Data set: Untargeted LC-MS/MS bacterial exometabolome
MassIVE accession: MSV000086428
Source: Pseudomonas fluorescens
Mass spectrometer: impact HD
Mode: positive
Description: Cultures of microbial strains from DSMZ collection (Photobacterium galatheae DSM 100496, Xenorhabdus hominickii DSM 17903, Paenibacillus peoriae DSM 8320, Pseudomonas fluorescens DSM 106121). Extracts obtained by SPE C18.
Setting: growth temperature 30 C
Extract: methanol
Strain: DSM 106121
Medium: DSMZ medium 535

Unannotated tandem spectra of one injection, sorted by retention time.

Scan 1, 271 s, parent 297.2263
m_z = [79.0058, 81.0211, 83.0398, 91.0083, 93.0243, 95.0409, 105.0267, 107.0436, 109.0592, 111.0024, 121.0254, 121.0623, 123.0788, 131.0485, 133.0645, 135.0440, 135.0804, 145.0667, 149.0618, 149.0986, 159.0859, 219.1864];
I = [472, 818, 204, 380, 999, 934, 333, 967, 320, 189, 261, 615, 160, 298, 329, 344, 377, 256, 231, 158, 192, 175];

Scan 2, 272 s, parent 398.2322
m_z = [84.0338, 102.0108, 107.0421, 110.0304, 147.0802, 155.0517, 158.9700, 167.0936, 169.0250, 181.0715, 226.1997, 235.0948, 317.1889, 319.1988, 320.2053, 331.9443, 335.1752, 337.2096, 338.2032, 341.1916, 379.2493, 398.2323];
I = [14, 10, 12, 30, 18, 10, 12, 10, 10, 10, 9, 11, 13, 18, 17, 11, 10, 32, 12, 14, 11, 999];

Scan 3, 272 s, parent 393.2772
m_z = [110.0287, 148.9887, 209.1015, 223.1334, 292.1869, 293.1728, 302.1676, 371.2025, 376.2495, 377.2538];
I = [164, 66, 54, 48, 118, 94, 103, 49, 999, 182];

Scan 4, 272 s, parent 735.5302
m_z = [168.1431, 211.1195, 265.2086, 293.2067, 341.1959, 359.2067, 382.3232, 406.2988, 407.3010, 521.3663, 522.3704, 523.3709, 735.5376];
I = [91, 50, 177, 131, 54, 90, 65, 125, 53, 999, 311, 67, 46];

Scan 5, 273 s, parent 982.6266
m_z = [200.0765, 217.0940, 271.1208, 298.2576, 299.1552, 326.2547, 327.2585, 353.1704, 370.1971, 397.2983, 414.3246, 441.2398, 459.2504, 525.3625, 526.3633, 586.3174, 596.4018, 597.4042, 695.4725, 696.4774, 766.5114, 767.5162];
I = [184, 269, 206, 143, 89, 400, 92, 89, 311, 122, 111, 211, 107, 459, 139, 86, 999, 375, 680, 243, 721, 278];

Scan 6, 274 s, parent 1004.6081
m_z = [230.0891, 261.1230, 365.2064, 438.2705, 594.3307, 595.3271, 596.3970, 772.4219, 903.5680, 904.5590, 942.6031, 943.6185, 986.6082, 987.6003, 1001.5160, 1002.5297, 1004.6080];
I = [6, 8, 5, 8, 9, 6, 7, 6, 10, 5, 12, 7, 9, 6, 30, 16, 999];

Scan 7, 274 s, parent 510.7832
m_z = [139.0508, 165.0346, 347.2571, 365.2689, 366.2723];
I = [271, 360, 78, 999, 226];

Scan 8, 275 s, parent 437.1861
m_z = [70.0135, 84.0352, 86.0504, 110.0287, 116.0299, 126.0251, 136.0474, 137.0244, 183.1201, 211.1189, 229.1328, 261.1251, 273.1193, 292.2095, 324.2171, 326.1916, 357.1851, 369.1864, 406.2977, 407.2891, 435.2700, 437.1874];
I = [67, 27, 64, 39, 130, 24, 21, 21, 132, 137, 42, 21, 38, 49, 22, 26, 23, 22, 80, 29, 22, 999];

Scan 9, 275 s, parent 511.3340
m_z = [139.0509, 140.0543, 165.0344, 166.0378, 181.0684, 347.2578, 365.2692, 366.2725, 511.3349];
I = [733, 57, 790, 87, 51, 113, 999, 236, 79];

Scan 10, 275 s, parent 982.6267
m_z = [200.0760, 217.0941, 271.1220, 298.2571, 299.1549, 326.2540, 327.2601, 370.1976, 371.2038, 397.2957, 414.3215, 441.2394, 525.3613, 526.3646, 596.4012, 597.4060, 598.4068, 695.4737, 696.4768, 697.4792, 766.5143, 767.5164];
I = [202, 301, 209, 118, 131, 432, 87, 213, 66, 145, 105, 169, 412, 175, 999, 346, 66, 624, 254, 72, 655, 299];

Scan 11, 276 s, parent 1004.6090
m_z = [217.1032, 226.0911, 230.0886, 337.2090, 365.2079, 438.2746, 541.1456, 577.2965, 594.3246, 595.3235, 596.4049, 750.8976, 772.4138, 869.4678, 903.5760, 1001.5175, 1002.5202, 1004.6080];
I = [11, 10, 25, 23, 14, 26, 10, 13, 42, 15, 10, 10, 22, 10, 11, 85, 51, 999];

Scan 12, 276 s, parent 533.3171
m_z = [109.0621, 110.0317, 120.0417, 127.0494, 127.9937, 155.0477, 156.0491, 211.1181, 229.1316, 230.1363, 235.0979, 261.1205, 271.0101, 273.1226, 274.1317, 284.1311, 285.1234, 291.1392, 302.0883, 387.2534, 531.3558, 533.3160];
I = [38, 40, 20, 106, 29, 137, 28, 22, 312, 56, 21, 46, 22, 35, 21, 22, 34, 24, 39, 45, 25, 999];

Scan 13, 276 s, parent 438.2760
m_z = [70.0137, 86.0482, 93.0255, 104.9494, 110.0312, 116.0299, 183.1204, 184.1212, 211.1180, 212.1239, 229.1318, 253.1087, 262.1523, 273.1280, 274.1295, 292.2005, 304.1519, 326.1947, 337.0928, 406.2997, 407.3028, 438.2756];
I = [126, 55, 46, 45, 126, 125, 501, 100, 397, 86, 126, 54, 55, 83, 65, 71, 47, 156, 49, 116, 76, 999];

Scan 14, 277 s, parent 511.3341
m_z = [139.0508, 140.0556, 165.0344, 166.0372, 181.0687, 347.2580, 365.2691, 366.2730, 511.3361];
I = [754, 48, 733, 77, 48, 141, 999, 258, 102];

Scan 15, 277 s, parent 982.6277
m_z = [200.0760, 217.0946, 271.1223, 298.2601, 299.1566, 326.2552, 370.1937, 397.3020, 414.3259, 441.2392, 458.2533, 459.2498, 525.3602, 526.3681, 586.3196, 596.4005, 597.4009, 695.4741, 696.4771, 766.5144, 767.5176, 768.5206];
I = [135, 229, 204, 89, 118, 415, 291, 114, 131, 160, 81, 97, 390, 115, 77, 999, 309, 745, 258, 607, 243, 98];

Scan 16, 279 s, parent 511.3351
m_z = [139.0506, 140.0537, 165.0343, 166.0366, 181.0679, 347.2554, 365.2687, 366.2725, 511.3364];
I = [702, 46, 819, 104, 47, 125, 999, 230, 102];

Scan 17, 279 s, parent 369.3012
m_z = [70.0139, 79.0037, 95.0401, 96.0467, 97.0314, 110.0298, 115.0466, 116.0315, 117.0323, 121.0632, 122.0636, 133.0611, 214.9942, 266.1046, 289.1586, 294.2695, 306.2583, 333.2729, 352.2728, 367.1949];
I = [329, 54, 105, 67, 68, 61, 740, 999, 65, 140, 53, 124, 56, 53, 65, 77, 59, 58, 138, 54];

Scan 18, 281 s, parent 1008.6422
m_z = [200.0767, 217.0942, 271.1213, 299.1558, 324.2777, 352.2726, 353.1690, 353.2769, 370.1972, 423.3141, 440.3391, 441.2392, 551.3785, 552.3847, 622.4180, 623.4196, 624.4246, 721.4918, 722.4893, 792.5270, 793.5323, 794.5312];
I = [241, 322, 233, 88, 151, 409, 111, 86, 341, 124, 126, 205, 427, 150, 999, 412, 89, 615, 291, 631, 298, 135];

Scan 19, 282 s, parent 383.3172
m_z = [84.0330, 85.0368, 110.0288, 129.0642, 130.0484, 147.0780, 320.2825, 383.3179];
I = [999, 69, 45, 71, 657, 314, 90, 155];

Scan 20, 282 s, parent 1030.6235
m_z = [217.0874, 261.1236, 360.1845, 454.2813, 455.2716, 473.2745, 657.2405, 968.6280, 988.5643, 1028.1188, 1030.6257];
I = [24, 28, 30, 35, 33, 24, 29, 28, 32, 27, 999];

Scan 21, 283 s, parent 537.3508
m_z = [139.0505, 140.0549, 165.0344, 166.0360, 373.2737, 391.2855, 392.2901, 537.3505];
I = [731, 45, 721, 53, 121, 999, 263, 125];

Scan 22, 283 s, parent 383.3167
m_z = [84.0334, 85.0376, 121.0620, 129.0647, 130.0488, 147.0784, 148.0803, 155.0572, 249.0875, 320.2808, 383.3158];
I = [999, 120, 70, 245, 549, 397, 50, 46, 45, 63, 205];

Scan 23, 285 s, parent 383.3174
m_z = [84.0332, 95.0409, 110.0276, 121.0595, 129.0645, 130.0486, 135.0807, 147.0786, 317.1503, 383.3157];
I = [999, 61, 55, 43, 347, 697, 44, 331, 90, 326];

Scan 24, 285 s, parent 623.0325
m_z = [289.9244, 331.9399, 351.9477, 393.9604, 413.9703, 415.9655, 455.9788, 457.9812, 475.9878, 477.9830, 540.0025, 541.0034, 558.0151, 623.0314];
I = [46, 112, 60, 148, 127, 106, 122, 55, 168, 352, 749, 97, 286, 999];

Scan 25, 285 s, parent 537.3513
m_z = [139.0507, 140.0552, 165.0340, 166.0372, 181.0675, 373.2750, 391.2861, 392.2902, 393.2929, 537.3480];
I = [656, 65, 809, 50, 57, 168, 999, 228, 58, 76];

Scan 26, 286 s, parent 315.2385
m_z = [91.0084, 95.0035, 95.0399, 98.9308, 104.9921, 107.0434, 109.0585, 110.0296, 119.0469, 131.0490, 135.0789, 137.0589, 149.0264, 195.1473, 212.9863, 223.0378, 225.0199, 226.0182, 227.0143, 256.2380, 283.0099, 299.0467];
I = [139, 74, 91, 92, 151, 91, 160, 155, 204, 82, 90, 128, 523, 86, 80, 179, 999, 222, 170, 72, 91, 181];

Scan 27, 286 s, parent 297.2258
m_z = [72.9969, 91.0096, 93.0241, 97.0197, 98.9309, 106.0232, 107.0447, 109.0588, 119.0479, 120.0491, 121.0602, 127.0731, 195.1487, 225.0213, 243.1868, 265.0031, 266.9791, 267.9799, 268.9789, 279.2149, 283.0144, 284.0116];
I = [104, 159, 115, 206, 136, 122, 137, 244, 403, 162, 120, 159, 101, 481, 125, 128, 563, 209, 147, 228, 999, 226];

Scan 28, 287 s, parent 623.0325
m_z = [289.9277, 331.9389, 351.9482, 359.2049, 393.9608, 413.9681, 415.9652, 455.9832, 457.9784, 475.9883, 477.9838, 540.0036, 541.0057, 558.0150, 623.0322];
I = [40, 70, 57, 35, 132, 82, 82, 96, 53, 151, 303, 723, 87, 202, 999];

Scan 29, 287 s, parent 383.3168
m_z = [84.0336, 85.0381, 97.0572, 110.0310, 115.0455, 121.0602, 129.0656, 130.0477, 135.0832, 147.0783, 149.0990, 243.0714, 257.1209, 281.1235, 287.1377, 299.1372, 300.1350, 301.1641, 317.1473, 320.2783, 323.1434, 383.3174];
I = [999, 71, 97, 72, 45, 63, 208, 702, 91, 451, 61, 64, 230, 100, 46, 132, 71, 48, 108, 59, 46, 233];

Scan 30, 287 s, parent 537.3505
m_z = [110.0303, 139.0509, 140.0338, 165.0345, 166.0375, 181.0681, 183.1189, 255.0818, 279.2107, 287.1412, 330.1864, 353.1879, 373.2740, 374.2759, 391.2857, 392.2863, 427.2530, 537.3508];
I = [60, 603, 48, 765, 139, 60, 51, 44, 64, 84, 42, 50, 122, 45, 999, 216, 52, 145];
